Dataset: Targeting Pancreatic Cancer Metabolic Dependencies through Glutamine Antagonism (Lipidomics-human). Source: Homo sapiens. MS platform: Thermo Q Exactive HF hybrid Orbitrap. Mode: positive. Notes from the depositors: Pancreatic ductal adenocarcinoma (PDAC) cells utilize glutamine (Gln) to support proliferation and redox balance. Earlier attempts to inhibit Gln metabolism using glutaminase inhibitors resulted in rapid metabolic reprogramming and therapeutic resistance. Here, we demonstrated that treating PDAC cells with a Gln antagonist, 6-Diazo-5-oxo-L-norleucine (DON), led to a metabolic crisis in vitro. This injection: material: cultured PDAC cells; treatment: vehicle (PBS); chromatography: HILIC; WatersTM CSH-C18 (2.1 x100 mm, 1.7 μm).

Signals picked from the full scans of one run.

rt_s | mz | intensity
550 | 77.735 | 8.8e4
550 | 224.059 | 7.2e4
550 | 77.759 | 6.9e4
550 | 219.019 | 6.6e4
550 | 121.431 | 5.9e4
550 | 331.055 | 4.7e4
550 | 203.139 | 3.9e4
550 | 412.139 | 3.7e4
550 | 221.017 | 3.1e4
550 | 105.222 | 2.4e4
552 | 77.782 | 1.4e5
552 | 121.499 | 1.4e5
552 | 77.736 | 1.4e5
552 | 486.001 | 1.2e5
552 | 80.050 | 1.2e5
552 | 121.454 | 1.1e5
552 | 98.061 | 1.1e5
552 | 239.149 | 1.0e5
552 | 121.478 | 9.6e4
552 | 144.067 | 7.9e4
552 | 347.094 | 7.4e4
552 | 77.725 | 6.7e4
552 | 77.776 | 6.4e4
552 | 297.080 | 6.4e4
552 | 332.089 | 6.2e4
552 | 77.774 | 4.7e4
552 | 127.123 | 4.6e4
552 | 75.088 | 4.4e4
552 | 121.765 | 3.5e4
552 | 609.003 | 3.4e4
552 | 75.101 | 3.3e4
552 | 121.564 | 3.3e4
552 | 213.095 | 3.3e4
552 | 260.037 | 3.1e4
552 | 213.054 | 2.8e4
552 | 216.050 | 2.5e4
552 | 308.091 | 2.4e4
552 | 74.079 | 2.3e4
552 | 101.108 | 2.2e4
553 | 121.453 | 1.2e5
553 | 121.542 | 9.8e4
553 | 74.073 | 6.6e4
553 | 253.116 | 5.6e4
553 | 486.171 | 5.4e4
553 | 428.107 | 5.0e4
553 | 390.158 | 4.7e4
553 | 200.027 | 4.4e4
553 | 192.576 | 4.1e4
553 | 543.157 | 4.1e4
553 | 105.045 | 3.5e4
553 | 242.084 | 3.3e4
553 | 207.124 | 3.2e4
553 | 121.482 | 3.1e4
553 | 108.081 | 3.1e4
553 | 86.963 | 2.9e4
553 | 317.027 | 2.7e4
553 | 277.097 | 2.7e4
553 | 293.047 | 2.1e4
554 | 77.769 | 1.6e5
554 | 77.735 | 1.3e5
554 | 115.798 | 1.3e5
554 | 116.345 | 1.1e5
554 | 194.048 | 6.9e4
554 | 77.724 | 6.8e4
554 | 166.048 | 6.4e4
554 | 160.097 | 6.3e4
554 | 77.758 | 5.1e4
554 | 121.507 | 5.1e4
554 | 244.094 | 4.9e4
554 | 77.764 | 3.8e4
554 | 77.752 | 3.5e4
554 | 77.741 | 3.3e4
554 | 217.107 | 2.4e4
554 | 347.242 | 2.1e4
556 | 121.496 | 1.6e5
556 | 77.747 | 1.5e5
556 | 310.107 | 1.5e5
556 | 384.143 | 1.4e5
556 | 77.780 | 1.4e5
556 | 115.775 | 1.4e5
556 | 485.990 | 1.3e5
556 | 121.541 | 1.1e5
556 | 116.367 | 1.1e5
556 | 121.472 | 7.9e4
556 | 406.125 | 6.9e4
556 | 269.080 | 6.4e4
556 | 154.027 | 6.2e4
556 | 77.792 | 4.7e4
556 | 77.780 | 4.7e4
556 | 195.044 | 3.6e4
556 | 77.713 | 3.5e4
556 | 74.024 | 3.1e4
556 | 77.785 | 3.1e4
556 | 215.996 | 3.1e4
556 | 93.472 | 2.9e4
556 | 93.475 | 2.4e4
557 | 241.154 | 1.6e5
557 | 77.736 | 1.4e5
557 | 198.089 | 1.1e5
557 | 157.097 | 1.0e5
557 | 77.724 | 8.0e4
557 | 231.134 | 7.7e4
557 | 68.050 | 6.7e4
557 | 189.123 | 6.3e4
557 | 485.817 | 5.9e4
557 | 121.528 | 5.5e4
557 | 125.954 | 5.4e4
557 | 315.029 | 5.3e4
557 | 77.764 | 5.0e4
557 | 77.804 | 4.0e4
557 | 316.121 | 3.8e4
557 | 121.468 | 3.8e4
557 | 209.201 | 1.8e4
558 | 77.770 | 1.5e5
558 | 121.498 | 1.5e5
558 | 129.102 | 8.6e4
558 | 121.509 | 5.6e4
558 | 120.081 | 4.1e4
558 | 77.751 | 2.8e4
558 | 194.010 | 2.7e4
560 | 77.748 | 1.3e5
560 | 77.771 | 1.3e5
560 | 327.158 | 1.2e5
560 | 235.036 | 7.1e4
560 | 83.061 | 5.4e4
560 | 77.760 | 3.7e4
560 | 93.474 | 3.4e4
560 | 216.226 | 2.6e4
561 | 121.520 | 1.7e5
561 | 77.770 | 1.5e5
561 | 77.747 | 1.1e5
561 | 103.033 | 9.2e4
561 | 172.133 | 4.0e4
561 | 144.067 | 3.7e4
561 | 450.155 | 3.1e4
561 | 121.525 | 2.3e4
562 | 121.543 | 6.6e4
562 | 121.454 | 5.9e4
562 | 77.771 | 5.8e4
562 | 77.782 | 5.3e4
562 | 335.091 | 4.2e4
562 | 382.316 | 3.7e4
562 | 109.076 | 3.6e4
562 | 198.063 | 2.7e4
562 | 77.759 | 2.6e4
562 | 167.060 | 2.2e4
562 | 275.146 | 2.1e4
562 | 242.158 | 2.1e4
564 | 121.478 | 1.0e5
564 | 77.749 | 7.9e4
564 | 121.522 | 7.1e4
564 | 121.500 | 6.7e4
564 | 151.097 | 4.6e4
564 | 168.069 | 3.5e4
564 | 252.048 | 3.0e4
564 | 445.164 | 2.5e4
565 | 77.770 | 1.1e5
565 | 77.736 | 6.0e4
565 | 165.094 | 5.9e4
565 | 302.081 | 5.5e4
565 | 126.066 | 4.2e4
565 | 120.102 | 3.5e4
565 | 203.275 | 2.9e4
565 | 96.045 | 2.5e4
565 | 113.071 | 2.3e4
565 | 279.159 | 2.3e4
566 | 77.769 | 9.9e4
566 | 212.151 | 9.0e4
566 | 125.108 | 4.8e4
566 | 271.081 | 4.1e4
566 | 115.095 | 3.1e4
566 | 204.220 | 2.9e4
566 | 437.132 | 2.4e4
566 | 155.071 | 2.4e4
566 | 228.232 | 2.3e4
566 | 77.774 | 1.9e4
568 | 261.054 | 1.1e5
568 | 121.519 | 1.1e5
568 | 121.474 | 9.9e4
568 | 175.058 | 7.8e4
568 | 77.780 | 5.7e4
568 | 288.203 | 3.1e4
568 | 129.065 | 3.1e4
568 | 285.021 | 2.8e4
568 | 132.081 | 2.7e4
568 | 98.097 | 2.5e4
568 | 77.039 | 2.3e4
568 | 260.058 | 2.0e4
568 | 240.142 | 1.9e4
568 | 137.073 | 1.8e4
569 | 101.070 | 1.2e5
569 | 144.096 | 8.6e4
569 | 173.082 | 8.0e4
569 | 121.497 | 7.2e4
569 | 137.060 | 6.6e4
569 | 103.055 | 6.3e4
569 | 107.049 | 5.3e4
569 | 401.101 | 5.2e4
569 | 183.079 | 4.6e4
569 | 423.083 | 4.5e4
